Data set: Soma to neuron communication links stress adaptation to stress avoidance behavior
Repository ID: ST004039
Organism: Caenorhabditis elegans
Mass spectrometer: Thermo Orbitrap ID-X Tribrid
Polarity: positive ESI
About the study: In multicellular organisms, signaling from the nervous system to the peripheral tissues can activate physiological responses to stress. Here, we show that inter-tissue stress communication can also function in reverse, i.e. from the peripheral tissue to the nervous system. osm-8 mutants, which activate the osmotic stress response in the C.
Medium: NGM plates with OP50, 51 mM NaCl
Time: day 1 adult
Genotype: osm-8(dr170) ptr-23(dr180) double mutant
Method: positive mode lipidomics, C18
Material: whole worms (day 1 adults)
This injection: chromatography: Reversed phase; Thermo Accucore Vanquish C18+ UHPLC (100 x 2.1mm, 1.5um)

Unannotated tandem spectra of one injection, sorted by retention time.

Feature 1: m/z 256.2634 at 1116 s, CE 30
256.264:100 194.009:14 66.926:11

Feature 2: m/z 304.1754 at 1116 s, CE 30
237.934:90 127.075:100 74.554:81 55.319:78 53.790:78

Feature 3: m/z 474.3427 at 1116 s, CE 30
174.795:21 146.317:18 102.128:24 88.112:100 67.760:16 62.758:16

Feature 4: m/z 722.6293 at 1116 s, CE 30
469.933:91 434.437:77 244.645:100 141.761:95

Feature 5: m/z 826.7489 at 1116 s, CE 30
512.427:2 457.877:2 250.253:4 184.074:4 114.144:2 88.112:100

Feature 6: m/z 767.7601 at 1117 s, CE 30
323.993:32 184.074:54 102.128:100 88.111:47

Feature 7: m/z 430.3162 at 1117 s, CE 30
226.933:21 156.932:18 102.128:25 88.112:100

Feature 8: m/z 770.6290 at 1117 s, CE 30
420.851:56 293.760:60 184.074:100 95.086:50

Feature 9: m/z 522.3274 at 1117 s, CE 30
108.017:42 103.127:36 102.128:41 88.112:100 66.957:48 59.060:38

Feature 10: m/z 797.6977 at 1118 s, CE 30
714.231:30 197.082:100 184.073:50 110.667:29 102.699:29

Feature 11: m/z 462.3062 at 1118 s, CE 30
216.940:22 102.128:43 88.112:100 59.060:24

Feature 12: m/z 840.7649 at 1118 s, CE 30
785.321:16 744.436:12 509.778:13 342.738:13 260.142:14 250.251:19 184.073:28 102.127:100

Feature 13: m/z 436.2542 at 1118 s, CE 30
237.282:5 167.034:23 149.023:100 71.085:14

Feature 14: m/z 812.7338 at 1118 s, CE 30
390.861:50 318.394:51 197.082:79 184.073:100 164.940:56

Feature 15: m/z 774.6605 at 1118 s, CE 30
483.905:30 401.758:28 184.074:100 96.935:26

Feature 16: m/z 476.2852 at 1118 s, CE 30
320.485:27 100.429:29 88.112:100 85.618:29 62.823:30

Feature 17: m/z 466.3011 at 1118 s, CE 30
341.651:60 306.129:67 88.112:100 74.097:72

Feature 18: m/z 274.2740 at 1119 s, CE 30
274.274:100 100.960:15 88.045:17 66.040:16

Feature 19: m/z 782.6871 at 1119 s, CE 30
365.600:48 259.527:48 184.073:100 182.992:42 95.311:44 88.233:45

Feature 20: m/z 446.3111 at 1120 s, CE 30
164.739:12 137.352:14 121.671:13 114.369:14 102.127:25 88.112:100 86.141:15 74.181:12 62.785:12

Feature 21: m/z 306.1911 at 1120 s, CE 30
294.305:95 172.987:91 116.397:99 93.441:100 60.122:92

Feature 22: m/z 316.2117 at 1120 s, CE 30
316.213:87 297.316:78 219.935:68 162.958:72 160.811:63 88.112:100

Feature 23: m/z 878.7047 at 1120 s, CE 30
878.703:100 443.199:4 399.072:5 250.179:4 184.073:6

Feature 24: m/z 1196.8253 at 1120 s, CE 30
544.446:86 184.074:100 134.538:77

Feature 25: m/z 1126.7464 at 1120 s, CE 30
575.610:9 517.353:13 133.065:27 119.085:100

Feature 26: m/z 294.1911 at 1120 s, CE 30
193.122:100 164.839:89 53.080:81

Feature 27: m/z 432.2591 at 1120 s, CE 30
102.128:14 90.901:13 88.112:100 59.060:15

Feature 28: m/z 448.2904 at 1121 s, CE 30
406.116:12 88.112:100 86.073:13 68.084:11

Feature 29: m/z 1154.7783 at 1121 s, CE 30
1090.025:48 923.650:47 635.433:81 517.349:79 290.277:53 184.074:66 133.065:100

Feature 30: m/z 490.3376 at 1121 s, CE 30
128.058:20 88.112:100 69.088:19 59.060:23

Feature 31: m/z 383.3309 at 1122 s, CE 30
383.331:100 360.723:15 277.256:15 211.260:13 208.140:12 197.782:14 183.204:16 88.112:18 59.061:17 53.070:14

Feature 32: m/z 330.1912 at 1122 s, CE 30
125.909:40 88.112:100 87.685:41

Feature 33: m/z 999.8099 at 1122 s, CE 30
773.914:85 282.817:77 282.279:100 218.771:88

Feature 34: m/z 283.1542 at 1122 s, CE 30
221.510:98 153.745:100 93.870:96

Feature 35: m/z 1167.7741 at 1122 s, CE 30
428.749:99 354.733:98 349.510:90 184.075:100

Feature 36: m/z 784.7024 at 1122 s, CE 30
601.986:81 233.028:59 184.073:100 104.859:66

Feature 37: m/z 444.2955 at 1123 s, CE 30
432.292:24 346.210:25 102.128:70 88.112:100

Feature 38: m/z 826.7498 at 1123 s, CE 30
396.479:40 264.268:54 184.073:100 88.112:79

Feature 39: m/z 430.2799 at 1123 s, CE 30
137.985:28 102.128:46 88.112:100 74.096:28

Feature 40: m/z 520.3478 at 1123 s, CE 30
392.820:28 201.225:27 116.056:26 102.128:65 96.923:25 88.112:100

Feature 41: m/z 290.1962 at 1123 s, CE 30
169.086:100 167.106:59 129.939:54 64.897:51

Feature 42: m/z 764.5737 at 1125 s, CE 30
462.361:7 263.714:5 102.128:100 82.648:4

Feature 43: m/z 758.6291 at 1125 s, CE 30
714.503:59 663.855:62 605.514:64 439.381:69 437.366:76 184.074:100 113.059:58 95.086:81

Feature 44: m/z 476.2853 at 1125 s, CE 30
139.903:28 88.112:100 80.056:26 77.954:25 73.919:27 59.060:49

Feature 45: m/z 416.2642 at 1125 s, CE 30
204.182:22 102.128:38 88.112:100 57.994:20

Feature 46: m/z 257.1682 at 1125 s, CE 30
257.167:100 196.092:14

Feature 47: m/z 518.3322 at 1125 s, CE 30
259.032:34 161.975:29 102.127:40 88.112:100 59.060:48 59.027:27

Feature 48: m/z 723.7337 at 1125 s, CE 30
639.583:3 410.605:3 264.531:3 250.253:6 132.448:3 88.112:100

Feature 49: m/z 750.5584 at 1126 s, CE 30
533.969:3 341.916:3 231.772:3 88.112:100

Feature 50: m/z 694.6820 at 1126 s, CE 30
464.292:71 288.709:59 153.829:66 102.128:61 88.112:100

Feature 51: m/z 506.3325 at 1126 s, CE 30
409.188:17 141.748:13 88.112:100 63.467:14

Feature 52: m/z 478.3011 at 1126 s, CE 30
221.279:2 127.181:2 102.128:2 88.112:100 63.867:2

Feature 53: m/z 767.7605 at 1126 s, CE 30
633.489:17 208.704:16 200.752:17 102.135:18 102.128:100 81.244:16

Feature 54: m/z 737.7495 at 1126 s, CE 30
148.046:9 123.809:9 104.584:9 102.128:100 89.200:8

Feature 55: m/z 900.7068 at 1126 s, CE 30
900.717:77 497.182:59 184.074:100 158.533:58 96.263:64

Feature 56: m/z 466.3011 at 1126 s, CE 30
244.027:63 220.121:61 172.831:59 88.112:100 78.099:60 74.096:83

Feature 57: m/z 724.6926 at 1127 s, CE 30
125.124:11 110.023:9 88.112:100 86.917:11

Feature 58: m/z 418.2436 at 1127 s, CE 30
230.621:22 98.106:25 88.112:100 80.784:28 59.061:38 56.434:25

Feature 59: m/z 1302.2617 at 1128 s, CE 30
1109.275:92 1066.020:82 648.960:78 461.436:100

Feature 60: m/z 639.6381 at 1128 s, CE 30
252.260:81 251.259:100 180.088:74 160.211:70 117.001:67 88.112:98

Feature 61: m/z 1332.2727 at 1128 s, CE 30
324.264:82 184.074:100 139.312:78

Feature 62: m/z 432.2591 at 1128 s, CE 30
202.439:14 102.127:20 88.112:100 85.606:15 82.133:14 67.577:16

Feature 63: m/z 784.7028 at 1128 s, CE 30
699.140:30 687.790:29 455.171:31 184.074:100 121.102:37 96.104:31 95.085:50

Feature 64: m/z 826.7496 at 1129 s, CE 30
447.211:28 184.072:28 103.137:23 88.112:100

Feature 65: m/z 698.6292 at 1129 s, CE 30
681.658:8 680.654:100 662.645:30 314.306:10 296.294:29 286.274:24 278.284:12 268.263:51 251.236:10 250.253:22

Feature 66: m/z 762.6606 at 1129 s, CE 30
194.789:86 184.073:100 137.797:89

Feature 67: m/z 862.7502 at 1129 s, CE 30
641.682:35 542.516:39 504.323:35 184.073:100

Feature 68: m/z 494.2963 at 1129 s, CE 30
264.029:56 183.013:46 102.128:100 88.112:87

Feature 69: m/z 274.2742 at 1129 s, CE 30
274.275:100 239.127:14 105.134:13 101.060:15 74.996:14

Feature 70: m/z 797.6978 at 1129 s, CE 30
287.301:47 222.909:53 185.100:61 184.074:100

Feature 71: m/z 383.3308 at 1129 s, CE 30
383.331:100 235.101:17 139.130:21 88.112:24

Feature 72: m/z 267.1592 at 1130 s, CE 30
76.688:100

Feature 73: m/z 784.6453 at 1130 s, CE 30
205.760:41 184.073:100 173.092:50 91.055:46

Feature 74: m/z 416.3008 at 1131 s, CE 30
191.067:25 102.128:61 88.112:100 59.061:41

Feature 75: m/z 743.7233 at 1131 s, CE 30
663.832:100 147.438:94 143.076:92 95.235:94

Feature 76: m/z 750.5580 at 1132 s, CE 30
184.073:3 161.930:3 123.069:3 103.880:3 88.112:100

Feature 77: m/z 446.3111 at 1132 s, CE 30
244.412:13 134.644:14 102.128:25 88.112:100 84.687:14 76.153:13 68.463:15 57.648:15

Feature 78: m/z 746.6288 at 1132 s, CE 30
631.033:41 571.525:39 505.424:66 496.049:38 425.363:46 184.075:41 177.113:44 161.134:39 133.086:100 89.060:96

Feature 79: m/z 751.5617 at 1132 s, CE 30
275.337:6 191.920:6 89.116:11 88.112:100

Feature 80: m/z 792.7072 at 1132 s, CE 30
366.462:33 217.508:29 187.758:29 184.073:57 118.048:29 102.128:100

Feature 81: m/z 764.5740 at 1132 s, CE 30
494.848:6 179.830:6 102.128:100 85.955:5

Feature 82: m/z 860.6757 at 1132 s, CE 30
541.425:77 257.211:100 201.164:92 184.073:71 143.085:48 131.086:58 119.085:66 117.069:50 109.101:54 95.086:64

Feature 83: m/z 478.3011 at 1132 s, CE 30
94.125:2 88.112:100 85.514:2 79.674:1 66.387:2 54.832:2

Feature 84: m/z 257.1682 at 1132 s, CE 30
257.167:100 156.950:15 100.106:17 67.075:14

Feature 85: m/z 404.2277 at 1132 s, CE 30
152.978:17 88.112:100 74.096:25 70.080:17

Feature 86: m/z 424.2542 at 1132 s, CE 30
301.138:55 239.149:100 163.139:47 144.943:52 133.087:63 113.017:49 89.059:71 54.042:50

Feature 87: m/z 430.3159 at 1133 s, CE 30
276.099:18 102.128:41 88.921:18 88.112:100

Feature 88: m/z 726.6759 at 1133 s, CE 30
708.692:100 282.340:81 209.082:74 88.113:88

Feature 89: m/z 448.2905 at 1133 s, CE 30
135.282:10 88.112:100 83.239:8 59.061:13 52.980:9

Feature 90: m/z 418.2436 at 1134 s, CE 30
408.109:23 208.173:24 128.168:23 88.112:100

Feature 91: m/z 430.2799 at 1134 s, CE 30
223.219:25 102.128:46 88.112:100 74.096:24

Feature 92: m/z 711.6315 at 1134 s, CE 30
362.936:100 180.065:94

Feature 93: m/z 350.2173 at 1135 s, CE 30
279.995:100 169.139:91 106.911:90 66.991:80

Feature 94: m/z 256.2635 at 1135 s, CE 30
256.263:100 153.835:7 124.842:8

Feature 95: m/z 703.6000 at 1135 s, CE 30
703.600:100 343.113:20 162.150:20 133.087:29

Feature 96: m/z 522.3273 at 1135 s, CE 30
505.250:35 165.095:31 119.986:31 102.127:48 97.101:58 97.065:37 88.112:100 83.086:50

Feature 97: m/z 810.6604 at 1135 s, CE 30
545.460:59 341.297:43 184.074:100 135.117:47

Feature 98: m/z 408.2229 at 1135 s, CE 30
364.404:99 359.723:100 293.286:95 98.855:91

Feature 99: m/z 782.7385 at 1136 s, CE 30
440.911:42 428.088:40 364.250:34 318.350:50 225.772:33 184.074:100

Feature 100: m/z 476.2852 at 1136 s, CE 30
102.128:52 88.112:100 74.096:48 72.038:38 59.060:85
